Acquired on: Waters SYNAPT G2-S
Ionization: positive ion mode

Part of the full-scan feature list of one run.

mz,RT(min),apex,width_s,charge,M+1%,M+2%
639.351,9.38,1.1e3,29,-,-,-
359.102,9.38,9.0e2,33,-,-,-
220.111,9.38,6.9e2,80,-,-,-
658.503,9.38,5.9e2,20,-,-,-
663.464,9.43,2.0e3,17,-,-,-
707.486,9.43,2.0e3,20,-,-,-
751.511,9.43,1.3e3,25,-,-,-
622.466,9.43,1.0e3,20,-,-,-
415.278,9.43,9.4e2,25,-,-,-
581.324,9.43,5.7e2,25,-,-,-
409.262,9.43,4.9e2,15,-,-,-
143.959,9.43,4.8e2,35,-,-,-
259.115,9.43,4.0e2,73,-,-,-
591.384,9.51,1.6e3,20,-,-,-
547.356,9.51,1.5e3,17,-,-,-
503.331,9.51,1.5e3,17,-,-,-
723.459,9.51,1.5e3,20,1,35,-
343.130,9.51,1.4e3,33,-,-,-
459.305,9.51,1.3e3,21,-,-,-
199.180,9.51,1.3e3,247,-,-,-
326.377,9.51,9.7e2,152,-,-,-
482.400,9.51,8.8e2,20,-,-,-
213.145,9.51,8.7e2,112,-,-,-
252.875,9.51,8.0e2,60,-,-,-
422.381,9.51,8.0e2,20,-,-,-
684.199,9.51,7.4e2,28,-,-,-
398.239,9.51,5.1e2,96,-,-,-
686.195,9.51,4.7e2,20,-,-,-
152.022,9.51,4.1e2,32,-,-,-
336.126,9.51,4.1e2,32,-,-,-
577.241,9.51,4.0e2,40,-,-,-
114.066,9.57,1.9e3,76,-,-,-
635.409,9.57,1.5e3,17,-,-,-
705.126,9.57,1.3e3,24,1,70,59
403.245,9.57,9.5e2,17,-,-,-
457.344,9.57,9.4e2,12,-,-,-
359.106,9.57,7.6e2,32,-,-,-
350.255,9.57,7.5e2,64,-,-,-
229.067,9.57,6.7e2,101,-,-,-
414.266,9.57,6.6e2,37,-,-,-
351.251,9.57,6.2e2,12,-,-,-
284.812,9.57,5.9e2,52,-,-,-
366.136,9.57,5.5e2,28,-,-,-
258.278,9.57,5.2e2,132,-,-,-
100.076,9.57,4.9e2,36,-,-,-
136.048,9.57,3.8e2,117,-,-,-
305.156,9.57,3.5e2,32,-,-,-
258.820,9.57,2.9e2,28,-,-,-
313.162,9.57,2.8e2,51,-,-,-
709.321,9.57,2.5e2,45,-,-,-
371.253,9.65,2.4e3,21,-,-,-
279.092,9.65,1.7e3,244,1,26,-
339.248,9.65,1.6e3,13,-,-,-
174.127,9.65,1.5e3,248,-,-,-
166.084,9.65,1.4e3,113,-,-,-
383.275,9.65,1.4e3,36,-,-,-
216.836,9.65,1.3e3,63,-,-,-
261.108,9.65,1.2e3,129,-,-,-
185.114,9.65,9.4e2,152,-,-,-
449.196,9.65,5.9e2,72,-,-,-
664.510,9.65,5.6e2,25,-,-,-
284.824,9.65,5.3e2,20,-,-,-
318.124,9.65,5.2e2,33,-,-,-
289.153,9.65,5.1e2,81,-,-,-
533.216,9.65,4.7e2,49,-,-,-
359.201,9.65,4.6e2,48,-,-,-
193.130,9.65,3.8e2,48,-,-,-
218.835,9.65,3.7e2,36,-,-,-
160.097,9.65,3.6e2,45,-,-,-
427.206,9.65,3.4e2,23,-,-,-
277.103,9.65,3.3e2,72,-,-,-
287.099,9.65,3.0e2,28,-,-,-
199.093,9.65,2.9e2,28,-,-,-
191.129,9.65,2.8e2,56,-,-,-
504.753,9.65,2.8e2,20,-,-,-
425.286,9.71,1.2e3,12,-,-,-
148.112,9.71,9.7e2,260,-,-,-
215.088,9.71,7.6e2,160,-,-,-
300.786,9.71,6.0e2,56,-,-,-
441.297,9.71,6.0e2,35,-,-,-
132.077,9.71,5.7e2,88,-,-,-
333.149,9.71,5.1e2,73,-,-,-
104.071,9.71,4.9e2,48,-,-,-
241.176,9.71,4.1e2,49,-,-,-
333.275,9.71,3.9e2,20,-,-,-
362.760,9.71,3.7e2,48,-,-,-
130.065,9.71,2.8e2,21,-,-,-
301.074,9.79,1.6e3,124,-,-,-
268.849,9.79,9.2e2,76,-,-,-
405.169,9.79,8.7e2,53,-,-,-
471.326,9.79,8.6e2,15,-,-,-
427.300,9.79,7.9e2,20,-,-,-
332.329,9.79,7.6e2,108,-,-,-
284.292,9.79,7.2e2,28,-,-,-
320.862,9.79,6.1e2,45,-,-,-
216.922,9.79,6.1e2,40,-,-,-
352.804,9.79,5.9e2,60,-,-,-
445.164,9.79,5.3e2,65,-,-,-
218.107,9.79,5.3e2,180,-,-,-
247.166,9.79,4.8e2,45,-,-,-
368.773,9.79,4.7e2,56,-,-,-
285.129,9.79,4.2e2,108,-,-,-
404.823,9.79,4.1e2,28,-,-,-
420.882,9.79,4.1e2,69,-,-,-
216.129,9.79,4.0e2,40,-,-,-
384.747,9.79,3.9e2,56,-,-,-
362.148,9.79,3.5e2,95,-,-,-
234.893,9.79,3.4e2,144,-,-,-
366.241,9.79,3.0e2,45,-,-,-
341.244,9.85,2.4e3,12,-,-,-
171.149,9.85,2.0e3,255,1,14,-
200.862,9.85,1.9e3,63,-,-,-
187.125,9.85,1.4e3,239,-,-,-
353.265,9.85,1.2e3,20,-,-,-
136.021,9.85,6.4e2,87,-,-,-
239.088,9.85,6.0e2,124,-,-,-
255.119,9.85,4.6e2,140,-,-,-
280.095,9.85,4.6e2,56,-,-,-
316.761,9.85,4.4e2,36,-,-,-
114.091,9.85,4.3e2,97,-,-,-
165.138,9.85,3.6e2,215,-,-,-
221.163,9.85,3.4e2,36,-,-,-
164.106,9.85,3.4e2,40,-,-,-
397.290,9.85,3.4e2,40,-,-,-
350.249,9.85,3.2e2,32,-,-,-
222.849,9.85,3.1e2,25,-,-,-
471.361,9.85,3.0e2,15,-,-,-
343.169,9.85,2.6e2,53,-,-,-
201.073,9.91,1.1e3,204,-,-,-
207.110,9.91,7.9e2,96,-,-,-
301.161,9.91,7.4e2,243,-,-,-
315.176,9.91,6.7e2,53,-,-,-
194.117,9.91,6.0e2,65,-,-,-
336.835,9.91,5.9e2,56,-,-,-
206.875,9.91,4.7e2,48,-,-,-
609.256,9.91,3.7e2,104,-,-,-
572.737,9.91,3.3e2,33,-,-,-
174.089,9.91,3.1e2,53,-,-,-
421.315,9.91,3.0e2,40,-,-,-
190.096,9.91,2.7e2,131,-,-,-
517.348,9.99,1.5e3,23,-,-,-
289.124,9.99,6.4e2,143,-,-,-
232.810,9.99,6.1e2,73,-,-,-
489.191,9.99,5.4e2,45,-,-,-
231.121,9.99,5.2e2,92,-,-,-
141.066,9.99,3.7e2,79,-,-,-
227.124,9.99,3.2e2,53,-,-,-
504.843,9.99,2.8e2,43,-,-,-
262.113,9.99,2.7e2,56,-,-,-
162.102,10.04,1.1e3,16,-,-,-
257.135,10.04,1.1e3,160,-,-,-
261.129,10.04,9.8e2,136,-,-,-
150.102,10.04,8.7e2,248,-,-,-
305.154,10.04,5.4e2,28,-,-,-
285.203,10.04,4.8e2,104,-,-,-
229.104,10.04,4.0e2,81,-,-,-
240.003,10.04,3.6e2,215,-,-,-
361.145,10.12,1.5e3,248,-,-,-
236.167,10.12,8.2e2,100,1,28,-
331.207,10.12,7.5e2,48,-,-,-
352.810,10.12,4.5e2,51,-,-,-
284.819,10.12,4.2e2,31,-,-,-
144.081,10.12,3.7e2,36,-,-,-
190.108,10.12,3.3e2,84,-,-,-
360.242,10.18,1.1e3,117,-,-,-
187.094,10.18,5.5e2,161,-,-,-
303.103,10.18,4.5e2,68,-,-,-
156.042,10.18,4.5e2,84,-,-,-
377.210,10.18,4.1e2,41,-,-,-
164.128,10.18,2.2e2,25,-,-,-
400.216,10.18,2.2e2,40,-,-,-
165.049,10.18,1.9e2,64,-,-,-
273.166,10.26,1.9e3,257,1,19,-
289.067,10.26,5.6e2,68,-,-,-
557.091,10.26,4.4e2,84,-,-,-
220.108,10.26,4.0e2,41,-,-,-
504.748,10.26,2.4e2,31,-,-,-
495.335,10.32,1.6e3,28,-,-,-
182.057,10.32,9.7e2,228,-,-,-
271.187,10.32,7.0e2,68,-,-,-
352.897,10.32,3.6e2,61,-,-,-
124.075,10.32,3.0e2,144,-,-,-
360.361,10.32,2.9e2,51,-,-,-
327.379,10.32,2.3e2,67,-,-,-
163.086,10.32,2.0e2,56,-,-,-
271.148,10.37,7.3e2,69,-,-,-
224.029,10.37,7.3e2,84,-,-,-
125.071,10.37,5.6e2,124,-,-,-
750.775,10.37,3.9e2,20,-,-,-
333.152,10.37,3.5e2,31,-,-,-
157.084,10.37,3.3e2,179,-,-,-
221.160,10.37,2.8e2,23,-,-,-
141.101,10.37,2.5e2,59,-,-,-
380.897,10.37,2.2e2,40,-,-,-
126.110,10.37,2.0e2,28,-,-,-
241.103,10.37,1.9e2,52,-,-,-
273.093,10.45,2.2e3,240,-,-,-
485.337,10.45,1.2e3,23,-,-,-
151.086,10.45,4.6e2,56,-,-,-
834.736,10.45,3.0e2,20,-,-,-
151.097,10.45,2.9e2,36,-,-,-
181.112,10.45,2.8e2,56,-,-,-
317.045,10.45,1.6e2,48,-,-,-
430.910,10.51,1.0e3,87,-,-,-
405.171,10.51,9.8e2,100,-,-,-
195.123,10.51,3.3e2,23,-,-,-
259.092,10.51,3.0e2,28,-,-,-
173.106,10.51,2.5e2,49,-,-,-
250.176,10.51,2.3e2,48,-,-,-
137.107,10.59,1.0e3,236,-,-,-
582.856,10.59,5.0e2,31,-,-,-
191.127,10.59,4.1e2,48,-,-,-
193.132,10.59,4.1e2,59,-,-,-
201.111,10.59,4.0e2,167,-,-,-
121.039,10.59,3.5e2,56,-,-,-
337.234,10.59,2.9e2,39,-,-,-
399.245,10.59,2.0e2,23,-,-,-
634.871,10.59,1.9e2,23,-,-,-
188.118,10.64,4.3e2,79,-,-,-
144.081,10.64,4.2e2,56,-,-,-
347.130,10.64,3.7e2,95,-,-,-
294.936,10.64,3.0e2,48,-,-,-
204.148,10.64,2.4e2,51,-,-,-
653.279,10.64,2.2e2,48,-,-,-
243.119,10.72,9.5e2,101,-,-,-
109.076,10.72,8.3e2,108,-,-,-
216.124,10.72,4.7e2,56,-,-,-
478.825,10.72,3.9e2,39,-,-,-
401.139,10.72,3.5e2,24,-,-,-
174.102,10.72,2.9e2,36,-,-,-
123.092,10.78,1.6e3,240,-,-,-
421.144,10.78,6.9e2,184,-,-,-
561.361,10.78,5.8e2,20,-,-,-
153.113,10.78,3.8e2,24,-,-,-
549.189,10.78,2.9e2,64,-,-,-
454.828,10.78,2.6e2,44,-,-,-
638.210,10.84,1.8e3,12,-,-,-
639.213,10.84,1.4e3,15,-,-,-
333.150,10.84,5.2e2,43,-,-,-
166.133,10.84,3.4e2,120,-,-,-
259.112,10.84,3.3e2,28,-,-,-
498.898,10.84,3.2e2,103,-,-,-
155.154,10.84,3.2e2,84,-,-,-
666.823,10.84,2.8e2,33,-,-,-
308.205,10.84,2.1e2,31,-,-,-
160.096,10.84,2.1e2,83,-,-,-
577.240,10.84,2.0e2,51,-,-,-
259.078,10.84,1.9e2,48,-,-,-
386.839,10.84,1.7e2,48,-,-,-
176.118,10.92,7.1e2,179,-,-,-
582.859,10.92,6.5e2,56,-,-,-
818.765,10.92,3.7e2,56,-,-,-
373.216,10.92,3.2e2,56,-,-,-
421.316,10.92,3.0e2,59,-,-,-
287.146,10.92,2.6e2,71,-,-,-
262.177,10.92,2.4e2,75,-,-,-
336.837,10.92,2.4e2,84,-,-,-
329.227,10.92,2.3e2,51,-,-,-
441.295,10.97,2.0e3,21,1,30,-
582.398,10.97,9.7e2,20,-,-,-
226.160,10.97,6.1e2,20,-,-,-
297.240,10.97,4.9e2,41,-,-,-
178.133,10.97,4.8e2,77,-,-,-
135.002,10.97,3.9e2,210,-,-,-
204.124,10.97,2.9e2,48,-,-,-
293.172,10.97,2.5e2,33,-,-,-
406.172,10.97,2.0e2,36,-,-,-
179.063,11.05,1.1e3,244,-,-,-
750.777,11.05,4.3e2,39,-,-,-
350.252,11.05,3.9e2,48,-,-,-
189.051,11.05,3.3e2,128,-,-,-
604.777,11.05,2.8e2,33,-,-,-
553.219,11.05,2.1e2,28,-,-,-
461.141,11.05,2.0e2,39,-,-,-
740.749,11.05,1.9e2,33,-,-,-
230.140,11.11,7.0e2,68,-,-,-
289.068,11.11,5.2e2,36,-,-,-
329.191,11.11,3.2e2,123,-,-,-
305.157,11.11,2.9e2,44,-,-,-
165.047,11.11,2.6e2,75,-,-,-
227.123,11.11,2.4e2,21,-,-,-
178.097,11.11,2.1e2,33,-,-,-
284.329,11.11,1.7e2,23,-,-,-
382.314,11.19,7.7e2,152,-,-,-
178.122,11.19,5.3e2,48,-,-,-
367.151,11.19,5.1e2,28,-,-,-
163.123,11.19,3.5e2,139,-,-,-
259.115,11.19,3.5e2,134,-,-,-
172.112,11.19,3.4e2,39,-,-,-
168.138,11.19,2.5e2,31,-,-,-
150.092,11.19,2.2e2,39,-,-,-
606.778,11.19,2.1e2,107,-,-,-
191.116,11.19,1.9e2,36,-,-,-
588.801,11.19,1.8e2,64,-,-,-
125.107,11.24,2.0e3,235,-,-,-
465.170,11.24,5.8e2,79,-,-,-
614.805,11.24,5.6e2,128,-,-,-
130.065,11.24,5.2e2,171,-,-,-
786.815,11.24,3.9e2,107,-,-,-
138.091,11.24,3.1e2,98,-,-,-
134.096,11.24,2.8e2,80,-,-,-
175.098,11.24,2.3e2,35,-,-,-
204.148,11.24,2.3e2,44,-,-,-
159.091,11.24,1.7e2,20,-,-,-
611.417,11.30,7.4e2,20,-,-,-
750.785,11.30,3.4e2,16,-,-,-
698.767,11.30,3.2e2,92,-,-,-
489.189,11.30,2.5e2,39,-,-,-
152.021,11.30,2.4e2,20,-,-,-
177.137,11.30,2.2e2,32,-,-,-
141.066,11.30,1.8e2,28,-,-,-
318.121,11.38,5.4e2,204,-,-,-
337.103,11.38,4.8e2,87,-,-,-
366.138,11.38,3.3e2,83,-,-,-
167.079,11.38,3.3e2,64,-,-,-
630.781,11.38,2.8e2,92,-,-,-
216.921,11.38,2.8e2,75,-,-,-
593.214,11.38,2.7e2,151,-,-,-
313.234,11.38,2.5e2,75,-,-,-
124.113,11.38,1.5e2,39,-,-,-
127.086,11.44,3.0e2,103,-,-,-
251.046,11.44,2.9e2,56,-,-,-
401.138,11.44,2.8e2,59,-,-,-
152.106,11.44,2.1e2,103,-,-,-
313.157,11.44,2.0e2,47,-,-,-
220.112,11.52,4.7e2,98,-,-,-
276.869,11.52,4.1e2,16,-,-,-
412.843,11.52,3.6e2,111,-,-,-
182.189,11.52,2.9e2,116,-,-,-
566.884,11.52,2.9e2,36,-,-,-
333.333,11.52,2.6e2,21,-,-,-
621.263,11.52,1.9e2,28,-,-,-
231.144,11.52,1.8e2,31,-,-,-
106.065,11.52,1.6e2,68,-,-,-
213.145,11.57,7.5e2,131,-,-,-
230.247,11.57,6.6e2,227,-,-,-
153.102,11.57,4.4e2,227,-,-,-
164.118,11.65,6.7e2,28,-,-,-
274.170,11.65,3.3e2,52,-,-,-
353.208,11.65,3.3e2,20,-,-,-
294.938,11.65,3.0e2,80,-,-,-
343.169,11.65,2.9e2,56,-,-,-
637.241,11.65,2.8e2,56,-,-,-
356.190,11.65,2.6e2,28,-,-,-
461.139,11.65,2.5e2,23,-,-,-
145.104,11.65,1.9e2,39,-,-,-
181.108,11.65,1.9e2,59,-,-,-
333.093,11.71,1.2e3,120,-,-,-
373.118,11.71,1.1e3,36,-,-,-
109.076,11.71,8.5e2,136,-,-,-
114.066,11.71,8.0e2,124,-,-,-
335.125,11.71,4.8e2,32,-,-,-
441.104,11.71,3.7e2,20,-,-,-
250.865,11.71,3.0e2,64,-,-,-
100.076,11.71,3.0e2,60,-,-,-
376.218,11.71,2.9e2,24,-,-,-
808.737,11.71,2.6e2,51,-,-,-
725.293,11.71,2.5e2,39,-,-,-
126.111,11.71,2.5e2,96,-,-,-
141.983,11.71,2.5e2,59,-,-,-
305.098,11.71,2.1e2,28,-,-,-
259.093,11.71,1.7e2,31,-,-,-
389.092,11.76,6.7e2,51,-,-,-
149.107,11.76,5.1e2,99,-,-,-
161.107,11.76,4.8e2,31,-,-,-
611.178,11.76,4.3e2,51,-,-,-
355.282,11.76,3.6e2,96,-,-,-
371.124,11.76,3.3e2,20,-,-,-
163.086,11.76,2.1e2,23,-,-,-
684.198,11.76,1.6e2,28,-,-,-
377.119,11.84,1.1e3,179,-,-,-
565.233,11.84,3.0e2,32,-,-,-
195.122,11.84,2.2e2,43,-,-,-
357.145,11.90,1.1e3,36,-,-,-
332.330,11.90,6.2e2,31,-,-,-
147.092,11.90,5.2e2,100,-,-,-
781.143,11.90,5.2e2,28,-,-,-
190.133,11.90,4.5e2,64,-,-,-
285.130,11.90,4.2e2,31,-,-,-
164.143,11.90,2.6e2,28,-,-,-
231.098,11.90,1.9e2,28,-,-,-
779.145,11.98,7.9e2,21,-,-,-
347.128,11.98,3.1e2,39,-,-,-
505.164,11.98,2.9e2,44,-,-,-
759.216,11.98,2.7e2,28,-,-,-
152.021,11.98,2.5e2,31,-,-,-
532.845,11.98,2.1e2,20,-,-,-
229.155,11.98,1.8e2,16,-,-,-
537.351,12.03,1.5e3,12,-,-,-
289.066,12.03,6.8e2,123,-,-,-
582.860,12.03,4.9e2,39,-,-,-
396.871,12.03,4.3e2,131,-,-,-
630.776,12.03,4.3e2,28,-,-,-
509.197,12.03,3.6e2,36,-,-,-
172.097,12.03,3.2e2,52,-,-,-
444.241,12.03,3.2e2,31,-,-,-
536.787,12.03,2.9e2,43,-,-,-
174.102,12.03,2.6e2,51,-,-,-
159.092,12.03,2.5e2,20,-,-,-
461.134,12.03,2.5e2,21,-,-,-
